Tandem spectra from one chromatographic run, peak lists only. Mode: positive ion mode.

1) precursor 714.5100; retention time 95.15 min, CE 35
<pre>
573.499 / 100
</pre>

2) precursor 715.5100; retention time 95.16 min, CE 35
<pre>
573.544 / 100
574.522 / 39
</pre>

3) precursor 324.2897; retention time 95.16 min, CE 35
<pre>
268.223 / 100
</pre>

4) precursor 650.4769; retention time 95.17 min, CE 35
<pre>
184.109 / 100
422.445 / 3
440.375 / 3
450.321 / 3
509.542 / 47
619.452 / 9
632.536 / 34
</pre>

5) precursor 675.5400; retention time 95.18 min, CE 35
<pre>
598.591 / 3
657.388 / 100
</pre>

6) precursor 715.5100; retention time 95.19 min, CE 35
<pre>
573.521 / 100
574.596 / 46
</pre>

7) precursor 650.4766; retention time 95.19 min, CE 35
<pre>
184.031 / 100
211.087 / 4
509.602 / 21
556.507 / 5
614.473 / 5
619.357 / 6
630.439 / 4
632.365 / 29
</pre>

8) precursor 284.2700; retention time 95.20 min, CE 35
<pre>
172.040 / 5
184.994 / 3
186.085 / 5
199.069 / 4
200.118 / 7
214.203 / 5
228.116 / 5
248.160 / 22
266.169 / 100
</pre>

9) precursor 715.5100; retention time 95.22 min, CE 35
<pre>
573.516 / 100
574.607 / 52
</pre>

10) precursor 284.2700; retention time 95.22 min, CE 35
<pre>
171.108 / 3
172.069 / 4
186.017 / 5
198.941 / 4
200.219 / 7
214.090 / 7
228.133 / 5
248.261 / 19
266.212 / 100
</pre>

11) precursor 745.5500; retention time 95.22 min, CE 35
<pre>
602.552 / 30
603.700 / 24
604.583 / 100
</pre>

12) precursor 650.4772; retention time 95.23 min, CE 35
<pre>
183.987 / 100
440.342 / 5
509.519 / 37
619.296 / 6
631.727 / 10
632.485 / 17
</pre>

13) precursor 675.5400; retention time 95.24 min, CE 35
<pre>
353.414 / 3
573.231 / 3
577.114 / 3
587.462 / 4
598.233 / 9
615.028 / 3
619.060 / 4
657.560 / 100
</pre>

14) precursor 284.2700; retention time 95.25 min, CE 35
<pre>
172.134 / 3
186.150 / 4
199.070 / 4
200.152 / 6
214.074 / 5
228.243 / 6
248.271 / 23
266.195 / 100
</pre>

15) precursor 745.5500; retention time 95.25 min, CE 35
<pre>
601.833 / 5
602.603 / 27
603.792 / 38
604.682 / 100
727.653 / 3
</pre>

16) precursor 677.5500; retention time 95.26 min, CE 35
<pre>
347.425 / 10
351.377 / 27
360.256 / 41
383.297 / 16
395.339 / 11
439.480 / 16
535.870 / 19
536.671 / 14
559.248 / 27
573.440 / 22
576.679 / 20
603.457 / 19
659.618 / 100
660.396 / 46
</pre>

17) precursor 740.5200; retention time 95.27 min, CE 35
<pre>
599.478 / 100
</pre>

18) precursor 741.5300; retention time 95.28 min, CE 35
<pre>
599.505 / 11
600.588 / 100
</pre>

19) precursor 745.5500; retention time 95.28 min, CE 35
<pre>
602.464 / 23
603.634 / 37
604.638 / 100
</pre>

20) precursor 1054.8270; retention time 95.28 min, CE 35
<pre>
601.563 / 100
889.643 / 3
913.471 / 4
996.106 / 6
</pre>

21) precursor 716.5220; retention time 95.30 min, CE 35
<pre>
575.466 / 100
</pre>

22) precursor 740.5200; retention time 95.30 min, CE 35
<pre>
599.482 / 100
</pre>

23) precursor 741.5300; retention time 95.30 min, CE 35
<pre>
287.310 / 3
599.649 / 32
600.637 / 100
</pre>

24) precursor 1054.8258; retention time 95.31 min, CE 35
<pre>
599.737 / 4
600.604 / 7
601.643 / 100
888.650 / 4
</pre>

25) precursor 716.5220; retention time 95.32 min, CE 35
<pre>
574.657 / 8
575.557 / 100
</pre>

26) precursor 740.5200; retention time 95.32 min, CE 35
<pre>
599.535 / 100
</pre>

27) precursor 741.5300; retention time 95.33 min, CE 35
<pre>
599.668 / 56
600.638 / 100
</pre>

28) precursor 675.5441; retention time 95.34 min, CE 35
<pre>
301.232 / 58
323.289 / 29
360.227 / 40
447.504 / 39
460.650 / 42
481.319 / 44
559.663 / 54
573.558 / 100
578.775 / 18
599.898 / 20
631.290 / 44
634.019 / 55
658.318 / 38
659.253 / 50
</pre>

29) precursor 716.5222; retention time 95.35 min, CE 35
<pre>
574.673 / 9
575.536 / 100
</pre>

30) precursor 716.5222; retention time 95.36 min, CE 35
<pre>
576.462 / 100
577.490 / 23
</pre>

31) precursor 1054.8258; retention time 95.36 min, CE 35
<pre>
599.627 / 4
601.588 / 100
1037.189 / 4
</pre>

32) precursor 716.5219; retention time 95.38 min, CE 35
<pre>
575.657 / 16
576.665 / 38
577.669 / 100
</pre>

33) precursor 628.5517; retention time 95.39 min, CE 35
<pre>
327.212 / 5
355.377 / 78
383.369 / 58
411.406 / 3
523.500 / 100
611.194 / 5
</pre>

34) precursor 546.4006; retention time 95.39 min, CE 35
<pre>
335.020 / 4
403.287 / 5
528.783 / 11
529.396 / 100
</pre>

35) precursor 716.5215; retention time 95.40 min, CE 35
<pre>
575.794 / 16
576.577 / 100
577.588 / 15
</pre>

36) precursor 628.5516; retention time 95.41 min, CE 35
<pre>
327.242 / 6
355.316 / 84
383.421 / 51
411.413 / 5
523.479 / 100
</pre>

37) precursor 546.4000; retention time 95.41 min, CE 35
<pre>
335.222 / 4
529.287 / 100
</pre>

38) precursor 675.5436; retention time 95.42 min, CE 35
<pre>
217.005 / 96
295.331 / 26
413.268 / 14
421.253 / 91
475.331 / 14
511.567 / 19
545.682 / 13
573.121 / 13
589.526 / 100
594.119 / 75
603.798 / 15
621.526 / 44
636.763 / 16
647.501 / 14
</pre>

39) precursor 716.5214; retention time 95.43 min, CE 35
<pre>
575.535 / 100
576.537 / 12
</pre>

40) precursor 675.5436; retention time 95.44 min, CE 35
<pre>
534.683 / 3
587.602 / 4
598.909 / 5
657.474 / 100
658.603 / 18
</pre>

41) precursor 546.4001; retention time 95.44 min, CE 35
<pre>
403.177 / 4
529.269 / 100
</pre>

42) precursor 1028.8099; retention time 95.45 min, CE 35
<pre>
574.146 / 4
575.598 / 100
</pre>

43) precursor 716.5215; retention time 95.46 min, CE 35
<pre>
575.533 / 100
576.493 / 10
</pre>

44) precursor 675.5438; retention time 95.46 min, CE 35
<pre>
598.356 / 8
614.695 / 3
657.492 / 100
658.577 / 22
</pre>

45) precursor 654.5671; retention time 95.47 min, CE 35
<pre>
336.280 / 4
355.314 / 96
381.458 / 18
383.435 / 12
409.350 / 51
521.572 / 3
549.592 / 100
618.212 / 14
636.824 / 7
637.586 / 14
</pre>

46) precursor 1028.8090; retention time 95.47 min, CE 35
<pre>
575.451 / 100
</pre>

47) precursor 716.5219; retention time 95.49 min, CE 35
<pre>
575.539 / 100
576.492 / 10
</pre>

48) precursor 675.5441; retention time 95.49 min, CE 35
<pre>
535.546 / 69
548.206 / 4
588.274 / 4
657.460 / 100
658.577 / 98
</pre>

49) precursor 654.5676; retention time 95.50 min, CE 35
<pre>
336.241 / 5
353.326 / 3
354.743 / 9
355.422 / 79
381.277 / 15
383.442 / 18
409.449 / 50
521.447 / 5
549.488 / 100
618.306 / 11
636.650 / 4
637.524 / 14
</pre>

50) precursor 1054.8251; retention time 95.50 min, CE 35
<pre>
601.530 / 100
602.620 / 64
</pre>

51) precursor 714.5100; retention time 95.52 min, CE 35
<pre>
573.488 / 100
</pre>

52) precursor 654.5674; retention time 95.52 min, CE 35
<pre>
355.412 / 100
381.343 / 16
409.417 / 51
521.411 / 4
549.533 / 100
618.181 / 10
636.898 / 8
637.688 / 13
</pre>

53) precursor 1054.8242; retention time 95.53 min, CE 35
<pre>
601.491 / 100
602.537 / 57
</pre>

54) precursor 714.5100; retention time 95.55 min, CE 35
<pre>
573.518 / 100
</pre>

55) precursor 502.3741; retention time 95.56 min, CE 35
<pre>
485.242 / 100
</pre>

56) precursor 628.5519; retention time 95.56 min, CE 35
<pre>
327.352 / 6
355.305 / 66
356.359 / 50
383.423 / 49
384.425 / 28
523.463 / 67
524.488 / 100
612.335 / 8
</pre>

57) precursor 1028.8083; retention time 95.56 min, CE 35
<pre>
575.435 / 100
1010.921 / 5
</pre>

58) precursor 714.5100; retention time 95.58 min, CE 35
<pre>
573.503 / 100
</pre>

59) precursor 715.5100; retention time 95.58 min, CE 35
<pre>
573.502 / 100
574.590 / 41
</pre>

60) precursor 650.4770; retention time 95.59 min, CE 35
<pre>
184.006 / 100
185.216 / 4
206.996 / 3
331.665 / 4
450.281 / 3
509.508 / 56
576.523 / 4
606.632 / 3
619.466 / 4
630.658 / 4
632.026 / 18
</pre>

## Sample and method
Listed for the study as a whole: food metagenome, blank sample
Mass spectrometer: LTQ-FT (Thermo Fisher Scientific)
Sample: organism: food metagenome; food: Cheeses (processed)
Project: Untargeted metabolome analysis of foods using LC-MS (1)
